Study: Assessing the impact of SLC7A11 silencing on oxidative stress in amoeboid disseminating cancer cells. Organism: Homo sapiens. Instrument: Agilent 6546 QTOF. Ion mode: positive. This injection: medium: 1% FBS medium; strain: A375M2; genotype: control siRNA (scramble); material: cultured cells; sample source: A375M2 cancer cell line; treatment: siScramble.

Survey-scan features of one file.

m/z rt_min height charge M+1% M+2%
323.158 18.29 2.6e4 1 19 -
819.513 18.36 3.1e4 - - -
943.661 18.39 3.8e4 - - -
312.361 18.39 3.7e4 1 29 -
429.238 18.41 1.5e5 - - -
428.371 18.42 1.5e5 1 29 5
423.197 18.44 3.2e4 1 25 5
284.330 18.46 9.6e4 1 22 -
430.241 18.46 4.5e4 - - -
411.356 18.46 2.5e4 1 26 -
326.377 18.56 1.2e7 1 28 3
186.221 18.56 1.6e5 1 15 -
184.205 18.56 4.4e4 1 13 -
298.345 18.61 5.0e4 1 22 -
353.350 18.62 2.5e4 1 26 -
359.238 18.66 5.6e4 1 22 -
944.664 18.66 2.4e4 - - -
803.595 18.69 2.3e4 - - -
416.371 18.71 1.4e5 1 30 5
927.667 18.71 6.6e4 1 60 28
413.265 18.72 2.0e6 1 28 5
803.539 18.72 5.8e5 1 56 -
301.139 18.74 4.9e4 - - -
549.235 18.76 4.5e4 1 34 10
279.157 18.77 2.7e4 - - -
391.282 18.81 1.1e5 1 29 -
773.398 18.82 5.2e4 1 53 19
383.123 18.82 4.3e4 1 27 -
167.033 18.82 2.6e4 - - -
149.022 18.84 1.9e5 - - -
365.113 18.84 4.9e4 1 27 -
324.361 18.86 6.1e4 1 27 -
413.191 18.89 2.8e4 1 26 -
371.115 18.94 1.1e5 1 27 4
576.267 18.94 6.9e4 1 36 -
554.285 18.94 5.8e4 1 38 9
147.080 18.94 4.4e4 1 11 -
761.390 18.94 3.5e4 1 54 14
598.248 18.94 3.1e4 1 43 10
360.361 18.97 2.5e5 1 30 4
509.233 18.99 8.1e4 1 29 8
430.387 19.04 4.7e5 1 29 5
311.293 19.04 6.0e4 1 24 -
556.454 19.04 4.8e4 1 41 9
381.382 19.04 3.4e4 1 29 -
431.295 19.06 3.9e4 1 24 7
387.270 19.09 8.0e4 1 24 -
343.244 19.12 6.7e4 1 18 4
299.218 19.12 3.7e4 1 23 -
552.267 19.14 1.4e5 1 33 9
530.285 19.14 1.2e5 1 31 7
574.248 19.14 6.8e4 1 27 8
389.267 19.14 3.0e4 1 30 -
312.361 19.17 4.1e4 1 24 -
618.313 19.17 2.5e4 1 38 10
400.377 19.19 3.3e4 1 28 -
289.152 19.24 5.7e4 1 17 -
444.403 19.29 7.9e4 1 37 -
641.311 19.29 2.7e4 1 38 -
345.165 19.31 3.8e4 1 29 -
213.126 19.32 2.4e4 1 23 -
327.155 19.34 5.5e5 1 20 3
241.121 19.34 3.0e4 1 20 -
351.134 19.36 1.1e5 1 27 4
569.290 19.46 1.0e5 1 34 9
556.300 19.46 7.5e4 1 29 7
578.283 19.46 7.4e4 1 35 9
594.314 19.46 6.1e4 1 31 9
572.332 19.46 4.8e4 1 33 8
600.264 19.46 3.3e4 1 29 -
359.198 19.47 5.2e4 1 25 7
584.485 19.47 4.0e4 1 35 -
235.168 19.49 6.7e4 1 15 -
386.380 19.51 5.0e5 1 30 -
249.183 19.51 2.6e4 1 15 -
567.275 19.54 4.7e4 1 31 -
352.244 19.54 2.7e4 1 23 -
465.243 19.59 3.9e4 1 30 -
561.228 19.61 1.5e5 1 33 7
299.160 19.62 3.0e5 1 21 3
221.116 19.62 1.2e5 1 19 -
161.095 19.62 3.8e4 1 14 -
294.205 19.62 3.6e4 1 21 -
340.392 19.62 3.3e4 1 23 -
315.134 19.62 2.4e4 1 22 -
203.106 19.62 2.3e4 1 20 -
607.239 19.66 3.5e4 1 31 -
709.467 19.71 2.3e4 1 42 15
521.204 19.74 1.4e5 1 31 7
665.442 19.76 3.7e4 1 38 10
479.259 19.77 3.2e4 1 27 -
421.218 19.79 7.7e5 1 23 4
497.212 19.81 3.3e4 1 26 -
489.207 19.82 1.6e6 1 27 5
484.252 19.82 6.3e4 1 25 -
621.415 19.82 5.0e4 1 31 10
505.181 19.82 4.6e4 1 28 13
1019.605 19.82 3.6e4 1 57 26
395.204 19.84 3.4e4 1 24 -
365.134 19.86 4.3e4 1 21 -
577.389 19.87 5.7e4 1 33 7
293.173 19.87 2.8e4 1 18 -
421.230 19.91 6.1e4 - - -
533.363 19.92 8.4e4 - - -
597.234 19.92 5.4e4 1 34 -
475.228 19.92 4.5e4 1 27 -
625.389 19.92 2.5e4 - - -
528.408 19.92 2.3e4 - - -
